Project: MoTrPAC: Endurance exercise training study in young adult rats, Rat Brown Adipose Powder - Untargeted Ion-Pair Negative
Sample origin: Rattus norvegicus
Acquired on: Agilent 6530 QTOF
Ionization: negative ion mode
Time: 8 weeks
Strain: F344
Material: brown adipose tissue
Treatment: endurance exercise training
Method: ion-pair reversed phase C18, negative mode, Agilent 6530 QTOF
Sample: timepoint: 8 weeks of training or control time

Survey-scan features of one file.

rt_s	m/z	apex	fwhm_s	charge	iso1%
669	656.831	3.5e3	17	-	-
670	401.899	3.7e3	18	-	-
670	316.922	2.7e3	17	-	-
671	486.877	3.7e3	18	-	-
672	194.989	5.7e3	8	-	-
672	395.149	4.4e3	34	-	-
672	571.854	4.3e3	18	-	-
672	826.787	3.1e3	16	-	-
672	459.193	2.9e3	5	-	-
672	1081.720	2.4e3	12	-	-
672	231.944	2.2e3	16	-	-
673	115.921	9.0e3	11	-	-
673	100.934	7.3e3	12	-	-
673	161.914	5.4e3	12	-	-
673	116.928	3.9e3	40	-	-
673	741.809	3.3e3	15	-	-
673	911.765	2.6e3	14	-	-
673	225.927	2.3e3	21	-	-
673	99.926	2.2e3	10	-	-
674	800.145	1.0e4	6	1	30
674	241.011	3.6e3	8	-	-
674	822.127	2.7e3	6	1	79
674	996.742	2.4e3	16	-	-
675	1042.222	6.0e3	5	1	44
675	1064.205	2.7e3	5	1	41
675	125.983	2.4e3	10	-	-
676	1146.069	5.1e3	14	1	49
676	63.993	4.9e3	12	-	-
676	126.989	4.0e3	10	-	-
676	62.988	3.1e3	9	-	-
677	128.950	2.6e3	8	-	-
677	561.540	2.4e3	12	1	26
678	1097.633	4.1e3	6	2	83
678	226.995	3.7e3	10	-	-
679	1127.099	7.5e3	8	1	55
679	1109.123	6.0e3	8	1	55
679	207.012	3.2e3	5	-	-
679	1108.627	2.4e3	6	1	64
680	546.076	5.5e3	7	2	44
681	1104.149	9.0e3	6	2	71
681	1115.641	5.2e3	5	1	30
681	1131.104	5.1e3	8	1	63
681	1149.081	3.2e3	8	1	47
681	618.203	2.1e3	9	1	45
681	602.210	2.0e3	9	1	40
682	1014.152	8.4e3	7	1	48
682	1126.121	4.3e3	6	2	70
682	1153.088	3.7e3	8	1	46
683	1036.134	4.2e3	6	1	44
683	1058.118	2.1e3	7	1	54
684	852.142	5.9e3	6	1	41
684	895.048	5.8e3	6	1	28
684	873.065	5.2e3	6	1	37
684	810.070	4.4e3	5	1	31
684	874.120	2.3e3	6	-	-
685	1065.002	2.4e3	6	-	-
686	1103.146	8.3e3	7	-	-
686	1125.121	5.4e3	5	-	-
686	1147.105	2.6e3	5	-	-
686	259.001	2.2e3	20	-	-
687	415.212	2.6e3	6	-	-
688	399.323	6.1e3	8	-	-
688	868.056	2.4e3	7	1	28
688	478.186	2.1e3	8	-	-
689	339.302	3.0e3	9	1	29
689	846.064	2.8e3	7	-	-
689	560.276	2.4e3	6	1	41
690	937.059	8.4e3	6	1	32
690	915.078	6.6e3	6	1	43
690	402.298	6.3e3	8	1	28
690	1107.015	3.3e3	6	1	32
690	1191.992	2.5e3	6	1	49
691	852.086	6.9e3	6	1	41
691	1022.036	6.5e3	6	1	23
691	549.169	2.8e3	6	-	-
691	780.124	2.7e3	5	-	-
691	1140.325	2.3e3	4	1	40
692	1055.348	3.3e3	5	1	51
692	369.241	2.6e3	6	-	-
692	967.057	2.0e3	9	-	-
693	366.265	1.1e4	6	1	24
693	712.125	2.4e3	6	1	21
695	637.288	5.1e3	6	1	43
696	866.160	3.4e3	8	1	41
697	818.014	2.8e3	10	2	63
700	1122.189	1.1e4	7	1	44
700	316.921	6.9e3	46	-	-
700	1144.171	5.5e3	6	1	37
700	560.592	2.6e3	5	2	45
700	343.260	2.5e3	6	-	-
700	1166.152	2.3e3	6	1	38
701	477.184	7.5e3	5	1	34
702	168.990	6.5e3	6	-	-
705	784.150	7.4e3	6	1	35
705	357.312	3.2e3	7	-	-
707	756.184	4.0e3	6	1	32
708	485.334	2.7e3	9	1	31
708	465.229	2.4e3	4	-	-
709	259.001	2.5e3	15	-	-
710	339.301	1.0e4	9	1	26
710	725.117	6.7e3	8	2	53
710	822.134	2.5e3	6	1	40
714	401.899	6.6e3	36	-	-
715	244.986	6.2e3	8	-	-
715	180.990	3.1e3	9	-	-
716	741.810	6.5e3	31	-	-
718	343.260	4.3e3	10	-	-
719	486.876	7.9e3	38	-	-
720	1166.697	3.1e3	18	1	19
720	509.190	2.2e3	9	-	-
721	571.854	7.9e3	32	-	-
721	911.765	5.6e3	30	-	-
721	357.313	3.2e3	10	-	-
722	656.832	7.4e3	33	-	-
723	826.787	5.6e3	32	-	-
723	996.741	4.9e3	18	-	-
723	1081.719	4.3e3	21	-	-
724	211.134	2.2e3	5	-	-
726	432.272	7.2e3	8	1	28
726	905.747	3.6e3	6	-	-
726	143.992	3.3e3	13	-	-
726	387.026	2.5e3	9	-	-
727	141.017	2.5e3	11	-	-
728	222.953	5.4e3	13	-	-
728	465.989	3.5e3	7	-	-
729	381.011	6.9e3	9	-	-
729	299.007	6.1e3	12	-	-
729	377.968	4.2e3	8	-	-
729	301.982	3.9e3	10	-	-
729	457.001	2.9e3	13	1	28
729	984.708	2.4e3	20	-	-
729	386.958	2.2e3	9	-	-
729	545.018	2.2e3	14	-	-
730	219.979	7.8e3	15	-	-
730	374.994	6.1e3	8	1	20
730	383.985	4.1e3	13	-	-
730	858.133	3.9e3	7	1	50
730	729.775	3.3e3	15	-	-
730	459.971	2.7e3	6	-	-
730	539.001	2.6e3	8	-	-
730	380.943	2.6e3	7	-	-
731	559.821	3.9e3	9	-	-
731	468.965	2.6e3	11	-	-
731	808.031	2.2e3	12	1	28
732	310.905	6.2e3	21	-	-
733	395.883	7.9e3	20	-	-
733	480.860	4.9e3	29	-	-
733	474.844	2.9e3	9	-	-
734	644.798	3.6e3	14	-	-
734	814.753	3.2e3	17	-	-
734	899.731	2.7e3	16	-	-
735	389.242	4.3e3	8	1	32
737	848.150	2.1e3	7	1	30
738	565.838	5.8e3	24	-	-
738	430.328	3.2e3	6	1	19
739	650.815	4.8e3	35	-	-
739	735.793	4.5e3	16	-	-
739	427.355	2.5e3	6	-	-
739	242.176	2.3e3	4	-	-
741	820.770	4.3e3	14	-	-
742	210.150	4.7e3	6	1	15
742	990.725	3.0e3	15	-	-
743	408.056	4.4e3	5	-	-
743	343.261	2.1e3	7	-	-
745	1160.681	2.3e3	12	-	-
748	924.127	3.8e3	6	1	26
748	918.108	2.9e3	5	-	-
748	748.154	2.7e3	6	1	27
748	833.130	2.4e3	5	-	-
748	1094.080	2.3e3	7	1	30
749	850.165	8.0e3	6	1	28
749	1009.103	2.5e3	7	-	-
752	1075.702	2.2e3	70	-	-
752	341.006	2.1e3	13	-	-
753	585.034	2.1e3	13	-	-
753	405.018	2.0e3	37	-	-
754	373.012	2.3e3	11	-	-
755	501.021	2.2e3	11	1	50
756	497.023	2.4e3	20	1	39
756	511.028	2.4e3	14	-	-
757	499.013	2.6e3	24	-	-
757	547.034	2.3e3	5	-	-
757	597.038	2.2e3	9	-	-
758	597.246	8.1e3	7	1	34
758	769.216	7.7e3	6	1	20
758	510.253	7.5e3	5	1	31
758	760.477	6.9e3	5	1	46
758	1024.149	2.8e3	6	1	38
758	1109.126	2.5e3	6	-	-
758	852.178	2.2e3	9	-	-
758	704.416	2.1e3	5	-	-
758	465.027	2.1e3	12	-	-
759	684.239	9.5e3	5	1	33
759	854.194	5.1e3	7	1	27
759	682.224	3.5e3	7	1	35
759	939.171	3.3e3	7	-	-
759	454.051	2.9e3	6	-	-
759	587.045	2.4e3	8	-	-
759	599.032	2.0e3	13	-	-
760	423.008	2.7e3	26	-	-
760	527.027	2.6e3	19	1	38
760	525.023	2.4e3	7	-	-
760	581.020	2.3e3	7	-	-
760	484.376	2.2e3	6	-	-
760	607.030	2.1e3	20	-	-
762	539.037	2.3e3	17	-	-
762	527.296	2.1e3	5	-	-
762	593.037	2.1e3	7	-	-
763	525.282	2.6e3	6	1	50
763	537.035	2.6e3	11	-	-
763	517.010	2.1e3	6	-	-
764	487.027	2.7e3	18	-	-
765	573.039	2.5e3	23	-	-
765	392.187	2.2e3	5	-	-
766	329.191	2.9e3	6	-	-
766	605.041	2.1e3	10	-	-
767	495.028	3.0e3	41	-	-
767	533.026	2.8e3	28	-	-
767	521.033	2.3e3	17	-	-
767	535.034	2.2e3	4	-	-
768	531.021	3.6e3	31	-	-
768	563.023	3.5e3	30	-	-
768	475.025	2.4e3	24	-	-
768	665.030	2.3e3	11	-	-
769	437.020	3.0e3	43	-	-
769	543.030	2.7e3	9	-	-
769	431.022	2.3e3	46	-	-
769	433.014	2.2e3	11	-	-
769	655.035	2.2e3	15	-	-
769	417.014	2.0e3	12	-	-
770	549.024	3.1e3	24	-	-
771	864.180	7.8e3	6	1	29
772	539.027	2.9e3	10	-	-
772	597.039	2.8e3	11	-	-
772	651.043	2.7e3	9	-	-
772	435.013	2.2e3	48	-	-
773	481.025	2.8e3	21	-	-
774	469.025	3.3e3	33	-	-
774	623.033	3.0e3	8	-	-
774	587.039	2.9e3	36	-	-
774	491.022	2.7e3	14	-	-
774	637.039	2.5e3	23	-	-
774	421.015	2.2e3	21	-	-
775	455.016	3.7e3	53	-	-
775	493.021	2.5e3	20	-	-
775	400.246	2.4e3	5	-	-
775	449.018	2.4e3	42	-	-
775	453.014	2.2e3	18	-	-
776	533.033	3.5e3	16	-	-
776	607.031	3.3e3	20	-	-
776	539.037	2.7e3	7	-	-
776	447.019	2.5e3	15	-	-
776	503.027	2.4e3	28	-	-
776	671.043	2.2e3	16	-	-
777	561.035	2.9e3	30	-	-
777	441.013	2.7e3	25	-	-
777	683.046	2.0e3	8	-	-
778	543.034	3.4e3	7	-	-
778	573.034	2.8e3	16	-	-
778	443.017	2.4e3	19	-	-
778	471.020	2.2e3	30	-	-
779	428.277	3.4e3	7	-	-
780	558.329	5.9e3	6	1	40
780	541.034	3.0e3	26	1	42
780	607.037	2.7e3	20	-	-
780	451.025	2.4e3	17	-	-
780	387.018	2.2e3	14	-	-
780	555.354	2.0e3	4	-	-
781	499.020	3.5e3	51	-	-
781	553.030	3.1e3	23	-	-
781	483.024	2.9e3	38	1	33
781	599.036	2.8e3	10	-	-
781	445.014	2.3e3	16	-	-
781	703.043	2.2e3	19	-	-
782	501.028	3.6e3	29	-	-
782	691.039	3.2e3	21	-	-
782	509.027	2.9e3	25	-	-
782	805.037	2.3e3	9	-	-
782	457.016	2.1e3	29	-	-
783	498.289	4.9e3	10	1	30
783	545.028	4.1e3	61	1	40
783	593.035	3.9e3	17	-	-
783	583.033	3.6e3	20	-	-
783	461.019	2.5e3	28	-	-
784	497.019	3.3e3	18	-	-
784	521.026	2.8e3	17	-	-
784	481.018	2.7e3	70	-	-
784	725.037	2.4e3	10	-	-
784	797.034	2.3e3	15	-	-
784	763.043	2.1e3	12	-	-
785	529.030	3.3e3	34	-	-
785	511.022	3.1e3	4	-	-
785	677.038	3.0e3	20	-	-
785	343.260	2.3e3	8	-	-
786	143.108	3.7e3	4	-	-
786	401.338	3.1e3	6	-	-
786	653.040	3.1e3	23	1	58
786	567.028	3.0e3	34	1	50
787	251.096	5.6e3	5	-	-
787	385.271	5.6e3	6	-	-
788	559.035	4.0e3	45	-	-
788	633.037	4.0e3	19	1	46
788	473.011	3.8e3	54	-	-
788	525.027	3.7e3	22	1	36
788	467.017	2.8e3	23	-	-
788	451.015	2.5e3	31	-	-
788	449.011	2.0e3	8	-	-
789	549.020	4.0e3	42	-	-
789	483.007	3.3e3	23	-	-
789	725.030	3.1e3	6	-	-
789	453.014	2.9e3	19	-	-
789	489.021	2.8e3	40	-	-
789	477.015	2.8e3	40	-	-
789	881.042	2.3e3	7	-	-
789	837.041	2.2e3	14	-	-
789	439.012	2.1e3	13	-	-
790	575.029	4.0e3	49	1	49
790	497.025	3.4e3	26	-	-
790	596.036	2.4e3	15	-	-
790	459.012	2.3e3	20	-	-
790	453.008	2.1e3	29	-	-
790	558.327	2.1e3	4	-	-
790	520.026	2.0e3	10	-	-
791	996.742	7.7e3	41	-	-
791	378.153	4.8e3	4	-	-
791	517.018	3.7e3	55	-	-
791	585.030	3.6e3	27	-	-
791	523.019	3.5e3	10	-	-
791	557.034	3.4e3	41	1	51
791	493.016	3.2e3	7	-	-
791	375.179	2.8e3	4	-	-
791	423.011	2.7e3	38	-	-
791	419.006	2.4e3	38	-	-
791	447.011	2.4e3	13	-	-
791	606.036	2.3e3	14	-	-
791	409.008	2.1e3	8	-	-
792	533.028	4.2e3	22	-	-
792	491.013	3.3e3	22	-	-
792	605.037	3.3e3	23	-	-
792	471.011	3.1e3	29	-	-
792	441.006	2.9e3	46	-	-
792	811.041	2.5e3	15	-	-
793	505.015	4.8e3	51	1	36
793	529.021	4.1e3	30	-	-
793	573.028	3.7e3	9	-	-
793	527.020	3.5e3	38	-	-
793	541.023	3.4e3	17	-	-
793	701.043	3.4e3	18	-	-
793	485.015	3.2e3	41	-	-
793	539.026	3.0e3	32	-	-
793	807.035	3.0e3	10	-	-
793	475.009	2.5e3	38	-	-
793	550.018	2.5e3	21	-	-
793	407.010	2.2e3	12	-	-
794	487.020	4.4e3	49	-	-
794	497.018	3.8e3	24	-	-
794	621.038	3.5e3	33	-	-
794	511.016	3.5e3	21	-	-
794	501.021	3.2e3	19	-	-
794	401.004	3.0e3	21	-	-
794	483.015	3.0e3	17	-	-
794	433.011	2.8e3	19	-	-
794	642.043	2.7e3	25	-	-
794	463.008	2.5e3	33	-	-
795	569.025	5.5e3	52	-	-
795	677.034	5.1e3	26	-	-
795	583.032	5.0e3	28	-	-
795	519.025	4.9e3	30	-	-
795	547.028	4.0e3	47	-	-
795	506.235	3.7e3	5	-	-
795	523.014	3.6e3	10	-	-
795	509.021	3.2e3	9	-	-
795	763.042	3.0e3	7	-	-
795	437.012	2.4e3	10	-	-
795	899.043	2.1e3	27	-	-
795	901.051	2.1e3	15	-	-
796	484.252	5.0e3	4	-	-
796	609.031	4.3e3	68	-	-
796	559.027	4.2e3	16	-	-
796	577.032	4.0e3	66	-	-
796	535.016	3.7e3	46	-	-
796	439.007	2.5e3	13	-	-
796	421.009	2.4e3	20	-	-
796	604.030	2.1e3	28	-	-
796	846.143	2.1e3	4	-	-
797	551.028	5.9e3	33	-	-
797	531.024	4.0e3	44	-	-
797	745.033	3.8e3	21	-	-
797	585.024	3.6e3	19	-	-
797	469.020	3.5e3	17	-	-
797	465.017	3.1e3	36	-	-
797	666.037	2.8e3	41	-	-
797	608.032	2.4e3	10	-	-
797	885.047	2.3e3	17	-	-
797	891.051	2.0e3	25	-	-
798	593.031	4.1e3	25	1	55
798	837.055	3.3e3	9	-	-
798	817.041	2.9e3	18	-	-
798	936.238	2.6e3	5	1	62
798	568.017	2.4e3	30	-	-
